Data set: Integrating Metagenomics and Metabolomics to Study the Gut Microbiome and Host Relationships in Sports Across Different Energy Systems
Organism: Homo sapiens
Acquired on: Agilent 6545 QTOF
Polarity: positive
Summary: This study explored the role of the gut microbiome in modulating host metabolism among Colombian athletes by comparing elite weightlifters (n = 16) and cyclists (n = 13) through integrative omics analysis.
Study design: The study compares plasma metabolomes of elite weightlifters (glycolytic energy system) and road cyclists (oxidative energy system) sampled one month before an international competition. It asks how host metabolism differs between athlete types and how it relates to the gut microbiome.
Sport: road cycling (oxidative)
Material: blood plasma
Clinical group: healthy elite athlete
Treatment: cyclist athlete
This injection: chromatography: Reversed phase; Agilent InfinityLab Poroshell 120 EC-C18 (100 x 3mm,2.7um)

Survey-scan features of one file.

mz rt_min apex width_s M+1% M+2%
211.133 11.57 4.9e3 5 - -
107.049 11.57 3.4e3 9 - -
77.941 11.57 2.9e3 16 - -
158.154 11.57 1.4e3 11 - -
476.276 11.58 5.4e3 3 - -
436.284 11.58 4.3e3 4 - -
149.023 11.58 3.6e3 16 - -
314.278 11.58 3.5e3 10 - -
191.085 11.58 3.1e3 4 - -
109.101 11.58 2.5e3 5 - -
346.009 11.58 1.7e3 11 - -
553.211 11.58 1.6e3 4 - -
95.086 11.58 1.3e3 7 - -
811.604 11.60 1.9e3 20 - -
179.107 11.60 1.7e3 7 - -
528.308 11.60 1.7e3 4 - -
113.964 11.60 1.4e3 11 - -
161.097 11.60 1.4e3 3 - -
780.554 11.62 4.8e3 21 - -
786.652 11.62 2.4e3 15 - -
249.185 11.63 8.5e3 4 - -
1080.564 11.63 8.1e3 3 57 -
949.626 11.63 3.3e3 3 - -
614.422 11.63 2.0e3 7 - -
1017.637 11.65 7.0e3 8 - -
1047.595 11.65 4.0e3 6 68 -
552.261 11.65 3.9e3 8 - -
1091.599 11.65 3.8e3 7 67 -
1031.633 11.65 3.4e3 6 44 -
403.361 11.65 2.1e3 8 - -
237.993 11.65 1.9e3 4 - -
593.262 11.65 1.6e3 7 - -
283.264 11.65 1.5e3 6 - -
280.080 11.65 1.4e3 7 - -
762.979 11.67 8.4e3 6 63 -
1010.646 11.67 7.2e3 5 80 -
508.322 11.67 5.8e3 4 57 -
507.325 11.67 5.6e3 7 76 -
166.063 11.67 4.8e3 5 - -
314.030 11.67 4.3e3 7 - -
312.028 11.67 3.4e3 5 - -
1045.142 11.67 3.2e3 5 40 -
567.263 11.67 2.7e3 7 - -
897.693 11.67 2.5e3 4 - -
497.079 11.67 2.4e3 4 - -
550.260 11.67 2.2e3 7 - -
240.099 11.67 2.2e3 12 - -
267.647 11.67 2.0e3 6 - -
524.342 11.67 1.9e3 4 65 -
316.025 11.67 1.6e3 6 - -
148.532 11.67 1.4e3 10 - -
515.358 11.67 1.3e3 4 - -
798.423 11.67 1.3e3 6 - -
497.032 11.67 1.3e3 4 - -
599.441 11.68 8.5e3 5 43 -
754.991 11.68 6.3e3 7 - -
570.356 11.68 4.2e3 6 - -
1043.136 11.68 3.3e3 4 168 -
450.358 11.68 2.0e3 4 - -
1066.689 11.68 1.8e3 4 - -
783.458 11.68 1.7e3 7 - -
256.024 11.68 1.6e3 5 - -
796.974 11.68 1.6e3 5 79 -
1031.125 11.68 1.5e3 5 - -
795.975 11.68 1.5e3 4 - -
513.791 11.68 1.4e3 4 - -
1016.133 11.68 1.3e3 4 - -
841.342 11.70 5.6e3 8 38 -
613.420 11.70 4.3e3 7 - -
1063.670 11.70 3.8e3 5 56 -
1028.664 11.70 3.8e3 5 - -
580.293 11.70 3.8e3 8 28 -
1014.156 11.70 3.7e3 5 50 -
591.263 11.70 2.8e3 9 62 -
1005.661 11.70 2.6e3 5 - -
1027.666 11.70 2.1e3 5 - -
1046.632 11.70 1.8e3 5 - -
553.262 11.70 1.5e3 8 - -
1055.640 11.70 1.5e3 6 - -
1069.594 11.70 1.4e3 5 - -
799.924 11.70 1.4e3 5 - -
1053.623 11.70 1.4e3 5 73 -
508.340 11.72 8.2e3 3 25 -
1017.687 11.72 7.6e3 11 - -
459.249 11.72 7.4e3 9 28 -
402.358 11.72 6.5e3 13 - -
1035.638 11.72 5.9e3 5 51 30
1074.595 11.72 5.4e3 4 61 31
536.297 11.72 3.7e3 9 24 -
568.338 11.72 3.6e3 9 37 -
975.643 11.72 2.9e3 4 - -
564.317 11.72 2.7e3 6 - -
766.486 11.72 2.4e3 7 - -
566.307 11.72 1.9e3 6 - -
526.299 11.72 1.8e3 7 - -
781.454 11.72 1.8e3 6 113 -
1081.635 11.72 1.7e3 6 - -
830.496 11.72 1.6e3 4 - -
688.326 11.72 1.6e3 6 - -
863.324 11.72 1.5e3 10 - -
783.335 11.72 1.5e3 7 - -
475.222 11.72 1.4e3 10 - -
339.290 11.73 8.2e3 5 34 -
598.266 11.73 4.2e3 9 56 -
533.787 11.73 2.7e3 4 - -
579.265 11.73 2.4e3 6 - -
805.319 11.73 2.2e3 5 - -
588.234 11.73 1.6e3 5 - -
616.286 11.73 1.5e3 5 - -
578.256 11.73 1.5e3 10 - -
585.229 11.75 5.4e3 6 45 33
634.292 11.75 5.2e3 4 - -
618.247 11.75 4.3e3 5 28 25
653.215 11.75 3.1e3 5 - -
663.244 11.75 2.7e3 8 52 -
540.368 11.75 2.6e3 4 - -
643.188 11.75 2.4e3 3 - -
606.299 11.75 2.4e3 8 - -
601.246 11.75 2.3e3 4 55 -
645.187 11.77 1.8e3 6 - -
194.118 11.78 4.4e3 21 - -
704.517 11.78 1.8e3 8 - -
286.311 11.78 1.4e3 6 - -
785.649 11.78 1.4e3 10 - -
621.274 11.80 6.0e3 5 42 -
564.325 11.80 4.2e3 4 40 35
611.245 11.80 3.8e3 5 52 45
504.345 11.80 3.5e3 5 - -
644.263 11.80 3.4e3 5 52 -
534.355 11.80 3.0e3 4 - -
485.265 11.80 2.9e3 4 - -
624.280 11.80 2.8e3 7 - -
605.277 11.80 2.8e3 4 - -
660.490 11.80 2.8e3 6 37 -
1041.649 11.80 2.3e3 5 75 -
867.357 11.80 2.2e3 5 - -
689.260 11.80 2.1e3 5 - -
831.336 11.80 2.0e3 4 - -
679.232 11.80 1.9e3 5 - -
88.932 11.80 1.9e3 28 - -
590.331 11.80 1.9e3 4 - -
660.307 11.80 1.8e3 5 - -
660.238 11.80 1.6e3 4 - -
632.314 11.80 1.5e3 5 - -
626.277 11.80 1.5e3 4 - -
1039.669 11.80 1.4e3 8 - -
642.304 11.80 1.3e3 4 - -
1070.605 11.80 1.3e3 7 85 -
1096.618 11.80 1.3e3 6 - -
184.100 11.82 5.7e3 7 - -
240.270 11.82 3.3e3 8 - -
604.271 11.82 2.0e3 5 - -
98.951 11.82 1.6e3 10 - -
616.462 11.83 2.9e3 6 27 -
221.118 11.83 1.6e3 6 - -
572.438 11.85 3.4e3 6 31 -
316.286 11.85 2.1e3 5 - -
77.039 11.85 1.7e3 18 - -
222.113 11.85 1.3e3 18 - -
284.350 11.86 4.8e3 7 - -
592.337 11.86 4.6e3 4 37 -
528.412 11.86 3.1e3 6 - -
90.948 11.86 2.4e3 17 - -
135.044 11.88 7.1e3 12 - -
484.385 11.88 2.6e3 10 45 -
161.097 11.88 2.3e3 7 - -
335.280 11.88 2.0e3 4 - -
135.117 11.88 1.6e3 16 - -
149.060 11.88 1.4e3 16 - -
93.956 11.88 1.3e3 12 - -
258.244 11.88 1.3e3 12 - -
440.358 11.90 2.7e3 7 - -
379.305 11.90 1.7e3 9 - -
149.023 11.91 6.9e3 13 - -
581.309 11.91 6.3e3 5 24 -
338.342 11.91 5.4e3 19 - -
372.348 11.91 3.9e3 5 28 -
165.055 11.91 1.3e3 17 - -
568.429 11.93 2.2e3 17 44 -
621.301 11.93 1.3e3 5 - -
76.943 11.93 1.3e3 10 - -
540.368 11.95 9.3e3 4 29 -
428.373 11.95 4.5e3 5 - -
219.175 11.95 3.3e3 5 - -
440.314 11.95 2.8e3 5 - -
447.347 11.95 1.7e3 14 - -
502.291 11.98 6.6e3 4 - -
462.299 11.98 3.6e3 4 - -
207.175 11.98 1.7e3 10 - -
669.203 12.00 1.5e3 4 - -
100.957 12.01 3.4e3 21 - -
679.231 12.01 3.1e3 6 - -
627.260 12.01 2.2e3 9 - -
831.334 12.01 2.1e3 9 - -
645.266 12.01 1.8e3 10 60 -
642.301 12.01 1.6e3 9 - -
785.649 12.01 1.6e3 21 - -
572.371 12.03 8.8e3 4 - -
1027.672 12.03 2.4e3 6 - -
605.277 12.03 2.1e3 11 - -
959.648 12.03 1.7e3 4 - -
530.320 12.03 1.6e3 8 - -
775.512 12.03 1.6e3 4 - -
613.242 12.03 1.5e3 11 - -
644.458 12.03 1.5e3 21 - -
1071.668 12.05 8.4e3 4 82 -
564.325 12.05 7.6e3 7 36 31
809.487 12.05 6.6e3 4 121 -
1017.689 12.05 5.9e3 5 60 -
541.330 12.05 5.6e3 4 67 -
1025.691 12.05 4.8e3 4 51 -
258.111 12.05 4.3e3 6 - -
437.327 12.05 3.5e3 4 - -
606.308 12.05 3.0e3 6 42 -
802.002 12.05 2.8e3 4 - -
1056.619 12.05 1.9e3 5 76 -
593.278 12.05 1.9e3 6 - -
1041.679 12.05 1.8e3 4 89 -
314.030 12.05 1.6e3 6 - -
604.271 12.05 1.5e3 12 - -
228.269 12.05 1.4e3 20 - -
549.315 12.06 9.3e3 5 43 -
1081.660 12.06 8.9e3 4 62 -
548.814 12.06 8.3e3 5 49 88
485.264 12.06 6.4e3 7 20 -
125.000 12.06 6.3e3 6 - -
1087.669 12.06 5.6e3 6 69 -
578.277 12.06 5.4e3 6 51 57
794.015 12.06 5.1e3 4 102 -
867.358 12.06 5.0e3 7 48 -
534.337 12.06 3.6e3 6 57 -
533.340 12.06 3.5e3 5 98 -
576.276 12.06 3.5e3 7 - -
1034.687 12.06 3.4e3 4 112 -
639.435 12.06 3.3e3 5 - -
617.279 12.06 3.3e3 7 50 -
805.007 12.06 3.2e3 4 - -
590.332 12.06 2.9e3 6 55 59
1050.162 12.06 2.7e3 4 - -
820.475 12.06 2.7e3 4 98 -
577.278 12.06 2.5e3 4 - -
596.372 12.06 1.7e3 5 - -
889.339 12.06 1.7e3 7 42 -
166.062 12.06 1.7e3 6 - -
1094.621 12.06 1.6e3 4 89 -
621.321 12.06 1.6e3 7 - -
809.350 12.06 1.5e3 6 - -
840.469 12.06 1.5e3 4 - -
624.282 12.08 3.0e3 7 42 41
240.100 12.08 2.6e3 6 - -
428.373 12.08 2.1e3 10 - -
559.803 12.08 2.0e3 7 53 -
529.315 12.08 1.8e3 6 - -
775.010 12.08 1.7e3 4 - -
521.338 12.08 1.5e3 8 - -
614.251 12.08 1.5e3 9 - -
611.245 12.10 4.6e3 11 36 -
644.263 12.10 3.8e3 11 - -
689.260 12.10 2.9e3 10 41 -
1054.607 12.10 2.6e3 4 - -
632.312 12.10 1.8e3 12 45 -
787.667 12.10 1.5e3 5 - -
105.033 12.11 3.8e3 12 - -
660.308 12.11 3.4e3 5 - -
417.337 12.11 3.0e3 4 - -
277.181 12.11 2.6e3 4 - -
669.203 12.11 2.3e3 6 - -
414.357 12.11 1.9e3 6 - -
600.432 12.11 1.4e3 17 - -
797.531 12.11 1.3e3 14 - -
121.029 12.11 1.3e3 11 - -
89.940 12.13 1.7e3 32 - -
298.365 12.13 1.4e3 7 - -
119.086 12.16 2.6e3 6 - -
530.325 12.18 4.8e3 4 - -
325.144 12.18 2.2e3 4 - -
199.074 12.18 1.9e3 4 - -
299.162 12.19 6.7e3 4 - -
163.075 12.19 6.7e3 10 - -
421.233 12.19 4.8e3 5 28 -
365.137 12.19 2.6e3 9 - -
445.294 12.19 2.5e3 4 - -
95.086 12.19 1.7e3 8 - -
548.371 12.21 9.3e3 4 37 -
568.428 12.23 2.3e3 24 - -
594.354 12.24 3.2e3 4 - -
416.373 12.24 2.4e3 5 - -
122.054 12.24 1.6e3 7 - -
532.339 12.26 9.1e3 5 - -
534.294 12.26 1.5e3 10 - -
552.325 12.26 1.4e3 5 - -
539.246 12.26 1.3e3 8 - -
548.311 12.28 1.5e3 4 - -
452.374 12.29 4.1e3 5 - -
140.068 12.29 1.5e3 29 - -
358.369 12.31 3.4e3 5 - -
414.359 12.31 2.2e3 4 - -
458.348 12.31 2.1e3 5 - -
73.945 12.31 1.9e3 21 - -
219.175 12.31 1.5e3 6 - -
117.935 12.31 1.5e3 63 - -
309.327 12.33 5.8e3 5 - -
385.378 12.33 2.2e3 8 - -
271.264 12.33 1.9e3 35 - -
395.278 12.33 1.8e3 7 - -
269.247 12.33 1.3e3 4 - -
468.310 12.34 2.6e3 4 24 -
281.248 12.34 2.0e3 9 - -
324.327 12.34 1.4e3 6 - -
566.403 12.34 1.3e3 11 - -
369.385 12.36 3.9e3 7 37 -
440.409 12.36 2.9e3 4 - -
323.165 12.36 1.9e3 5 - -
129.055 12.36 1.4e3 9 - -
101.060 12.38 6.3e3 5 - -
111.044 12.38 5.7e3 4 - -
281.173 12.38 5.1e3 5 - -
83.049 12.38 2.4e3 7 - -
544.387 12.38 2.2e3 8 52 -
118.943 12.38 1.4e3 7 - -
464.315 12.39 5.5e3 5 26 -
522.877 12.39 2.0e3 8 - -
74.938 12.39 1.4e3 47 - -
530.360 12.41 5.2e3 5 27 -
513.862 12.41 1.9e3 6 - -
222.113 12.41 1.4e3 16 - -
821.530 12.41 1.3e3 12 - -
104.107 12.43 7.7e3 5 - -
548.312 12.43 3.0e3 5 - -
632.263 12.43 2.7e3 4 - -
492.348 12.43 2.6e3 4 - -
648.307 12.43 2.0e3 3 - -
346.010 12.43 2.0e3 40 - -
609.273 12.43 1.6e3 6 - -
165.055 12.43 1.5e3 12 - -
599.247 12.43 1.5e3 6 - -
223.064 12.44 7.7e3 5 - -
500.361 12.44 4.7e3 7 88 -
225.043 12.44 3.6e3 4 - -
281.051 12.44 3.0e3 5 - -
491.848 12.44 2.4e3 4 - -
471.346 12.44 1.9e3 4 - -
506.361 12.46 8.9e3 5 33 -
570.354 12.46 5.6e3 4 35 -
259.112 12.46 3.1e3 4 - -
768.554 12.46 1.7e3 40 - -
124.999 12.46 1.6e3 6 - -
478.349 12.48 5.3e3 8 67 -
469.835 12.48 3.2e3 8 74 -
465.172 12.48 1.6e3 22 - -
938.665 12.48 1.3e3 5 - -
447.822 12.49 4.5e3 5 38 -
271.319 12.49 2.1e3 6 - -
894.636 12.49 1.8e3 5 - -
456.336 12.51 3.5e3 4 85 -
177.112 12.51 1.6e3 10 - -
311.200 12.51 1.4e3 6 - -
221.190 12.51 1.3e3 9 - -
850.611 12.53 3.1e3 5 62 -
548.334 12.53 2.8e3 4 - -
273.186 12.53 2.2e3 6 - -
434.323 12.53 2.0e3 7 - -
389.269 12.53 1.8e3 4 - -
298.366 12.53 1.3e3 7 - -
225.043 12.54 9.1e3 5 20 -
207.032 12.54 5.2e3 7 - -
425.809 12.54 3.3e3 6 66 -
209.012 12.54 2.8e3 7 - -
319.285 12.54 2.7e3 10 28 -
341.267 12.54 2.5e3 6 - -
459.180 12.54 2.4e3 6 - -
149.058 12.54 1.9e3 8 - -
151.025 12.54 1.4e3 5 - -
67.998 12.54 1.3e3 16 - -
355.070 12.56 8.8e3 6 33 -
149.046 12.56 7.5e3 5 - -
371.102 12.56 7.0e3 7 40 -
297.083 12.56 5.9e3 4 - -
224.064 12.56 4.5e3 7 - -
411.094 12.56 4.4e3 4 - -
282.052 12.56 4.2e3 6 - -
324.363 12.56 3.5e3 8 23 -
443.205 12.56 3.2e3 6 - -
283.049 12.56 1.7e3 5 - -
327.197 12.56 1.5e3 4 - -
421.224 12.57 2.5e3 7 - -
766.534 12.57 1.3e3 24 - -
224.129 12.59 4.1e3 69 - -
141.114 12.59 1.5e3 8 - -
399.179 12.61 2.8e3 6 - -
301.142 12.62 8.9e3 6 20 -
259.155 12.62 8.8e3 5 - -
121.039 12.62 7.5e3 5 - -
93.034 12.62 6.4e3 5 - -
139.003 12.62 6.3e3 6 - -
360.363 12.62 5.8e3 7 - -
732.555 12.62 5.2e3 5 40 -
68.998 12.62 2.8e3 4 - -
687.545 12.62 2.7e3 7 52 -
838.629 12.62 2.2e3 6 - -
